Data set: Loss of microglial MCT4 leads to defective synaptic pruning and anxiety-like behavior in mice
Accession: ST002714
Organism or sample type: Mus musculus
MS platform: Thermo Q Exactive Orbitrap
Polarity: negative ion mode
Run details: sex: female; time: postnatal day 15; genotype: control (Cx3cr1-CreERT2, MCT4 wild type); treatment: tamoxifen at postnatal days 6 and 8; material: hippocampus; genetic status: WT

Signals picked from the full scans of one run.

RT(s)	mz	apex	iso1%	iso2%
246	83.049	3.7e3	-	-
247	394.764	7.5e3	-	-
247	146.071	5.8e3	-	-
247	197.909	3.0e3	-	-
247	149.059	2.9e3	-	-
247	162.899	2.6e3	-	-
248	400.762	1.2e4	35	42
248	397.762	9.5e3	-	-
248	116.932	1.4e4	-	-
248	317.922	1.1e4	-	-
248	399.762	8.1e3	-	-
248	292.890	5.6e3	-	-
248	212.925	5.4e3	-	-
248	319.918	4.9e3	-	-
248	194.893	4.4e3	-	-
248	299.911	4.3e3	-	-
248	165.040	3.6e3	-	-
248	318.847	3.6e3	-	-
249	290.903	6.3e3	-	-
249	155.007	4.4e3	-	-
249	242.867	4.1e3	-	-
249	290.893	6.7e3	-	-
249	116.958	4.6e3	-	-
250	132.055	3.4e4	-	-
250	107.035	2.4e4	-	-
250	116.923	1.3e4	-	-
250	194.897	1.2e4	-	-
250	157.051	8.7e3	-	-
250	144.055	8.1e3	-	-
250	144.976	7.9e3	-	-
250	210.930	7.3e3	-	-
250	134.071	4.8e3	-	-
250	239.944	4.7e3	-	-
250	145.051	1.8e4	-	-
250	131.035	9.8e3	-	-
250	270.888	7.1e3	-	-
250	100.967	5.2e3	-	-
250	235.953	4.9e3	-	-
250	107.037	3.7e3	-	-
251	273.883	2.9e4	-	-
251	274.906	6.5e3	-	-
251	97.974	4.7e3	-	-
251	151.061	3.4e3	-	-
252	118.950	1.6e4	-	-
252	222.014	6.2e3	-	-
252	180.951	5.4e3	-	-
252	177.077	3.7e3	-	-
252	178.971	4.6e4	-	-
252	209.003	1.9e4	-	-
252	178.978	1.8e4	-	-
252	142.995	1.6e4	-	-
252	196.928	1.5e4	-	-
252	200.954	1.4e4	-	-
252	121.050	9.6e3	-	-
252	102.955	9.6e3	-	-
252	164.977	9.1e3	-	-
252	116.971	8.7e3	-	-
252	206.897	7.8e3	-	-
252	158.943	7.1e3	-	-
252	314.927	6.9e3	-	-
252	200.910	6.6e3	-	-
252	129.004	6.2e3	-	-
252	286.973	5.8e3	-	-
252	198.931	5.7e3	-	-
252	187.061	4.0e3	-	-
252	282.957	4.0e3	-	-
252	192.957	3.8e3	-	-
252	268.942	3.8e3	-	-
252	101.979	3.4e3	-	-
253	166.992	5.4e4	-	-
253	204.970	3.7e4	-	-
253	156.954	3.2e4	-	-
253	184.949	2.8e4	-	-
253	188.938	2.6e4	-	-
253	228.931	2.4e4	-	-
253	218.949	2.4e4	-	-
253	240.945	2.3e4	-	-
253	223.019	1.9e4	-	-
253	246.981	1.5e4	-	-
253	146.965	1.4e4	-	-
253	262.852	1.0e4	-	-
253	177.982	9.5e3	-	-
253	150.961	8.4e3	-	-
253	207.998	6.4e3	-	-
253	272.958	5.5e3	-	-
253	256.926	5.1e3	-	-
253	300.952	4.7e3	-	-
253	196.935	4.5e3	-	-
253	264.916	3.9e3	-	-
253	190.954	3.2e4	-	-
253	164.963	1.4e4	-	-
253	163.966	1.1e4	-	-
253	162.066	9.6e3	-	-
253	196.022	6.8e3	-	-
253	258.986	6.7e3	-	-
253	276.991	6.5e3	-	-
253	294.903	5.0e3	-	-
253	255.960	4.4e3	-	-
253	222.926	3.9e3	-	-
253	142.061	3.3e3	-	-
254	100.984	8.6e4	-	-
254	162.959	5.4e4	-	-
254	254.960	4.3e4	-	-
254	181.008	4.0e4	-	-
254	232.965	2.8e4	-	-
254	198.965	2.6e4	-	-
254	178.902	2.0e4	-	-
254	214.939	1.9e4	-	-
254	143.020	1.3e4	-	-
254	200.944	1.3e4	-	-
254	220.913	1.2e4	-	-
254	138.909	1.1e4	-	-
254	244.970	1.0e4	-	-
254	260.975	9.0e3	-	-
254	270.942	8.9e3	-	-
254	168.972	8.9e3	-	-
254	369.021	8.7e3	-	-
254	276.942	7.8e3	-	-
254	246.959	6.8e3	-	-
254	184.915	5.9e3	-	-
254	186.938	5.8e3	-	-
254	138.997	5.6e3	-	-
254	181.875	5.5e3	-	-
254	178.876	5.4e3	-	-
254	291.007	5.3e3	-	-
254	248.996	5.2e3	-	-
254	256.957	5.1e3	-	-
254	234.981	4.9e3	-	-
254	261.853	4.2e3	-	-
254	174.933	4.2e3	-	-
254	300.912	4.0e3	-	-
254	244.962	3.9e3	-	-
254	322.873	3.8e3	-	-
254	234.932	3.6e3	-	-
254	164.956	3.7e4	-	-
254	152.977	3.1e4	-	-
254	156.920	2.8e4	-	-
254	128.003	2.3e4	-	-
254	182.988	1.5e4	-	-
254	136.961	1.5e4	-	-
254	194.988	1.3e4	-	-
254	142.974	1.2e4	-	-
254	128.979	9.7e3	-	-
254	178.061	9.3e3	-	-
254	168.027	9.2e3	-	-
254	113.987	8.8e3	-	-
254	144.922	8.8e3	-	-
254	278.931	7.4e3	-	-
254	236.921	7.2e3	-	-
254	262.927	5.3e3	-	-
254	224.915	5.3e3	-	-
254	179.056	5.2e3	-	-
254	183.875	4.6e3	-	-
254	127.005	4.4e3	-	-
254	200.960	4.2e3	-	-
254	137.023	4.0e3	-	-
254	156.065	3.7e3	-	-
254	268.924	3.4e3	-	-
255	184.874	9.1e3	-	-
255	171.066	7.2e3	-	-
255	116.024	6.9e3	-	-
255	147.066	6.1e3	-	-
255	256.854	6.1e3	-	-
255	154.011	4.6e3	-	-
255	242.941	3.9e3	-	-
255	186.876	3.2e3	-	-
255	86.023	9.7e4	-	-
255	141.021	8.0e3	-	-
255	182.874	6.9e3	-	-
255	128.958	6.5e3	-	-
255	230.955	5.3e3	-	-
255	244.874	5.2e3	-	-
255	189.077	5.1e3	-	-
255	96.971	5.0e3	-	-
255	264.854	4.3e3	-	-
255	125.059	3.9e3	-	-
255	185.081	3.9e3	-	-
255	130.058	3.3e3	-	-
256	166.956	1.0e4	-	-
256	161.889	9.2e3	-	-
256	83.026	4.6e3	-	-
256	258.852	4.2e3	-	-
256	192.077	4.1e3	-	-
256	351.860	3.8e3	-	-
256	215.009	1.4e4	-	-
256	260.852	7.0e3	-	-
257	135.030	1.1e4	-	-
257	136.935	2.9e3	-	-
257	259.853	6.8e3	-	-
257	136.039	3.6e3	-	-
257	137.054	3.4e3	-	-
259	236.971	3.6e3	-	-
259	116.958	3.5e3	-	-
259	184.072	2.8e3	-	-
259	389.309	3.1e3	-	-
259	176.942	2.9e3	-	-
260	145.889	3.0e3	-	-
260	338.795	5.2e3	-	-
260	256.865	4.4e3	-	-
260	132.019	3.7e3	-	-
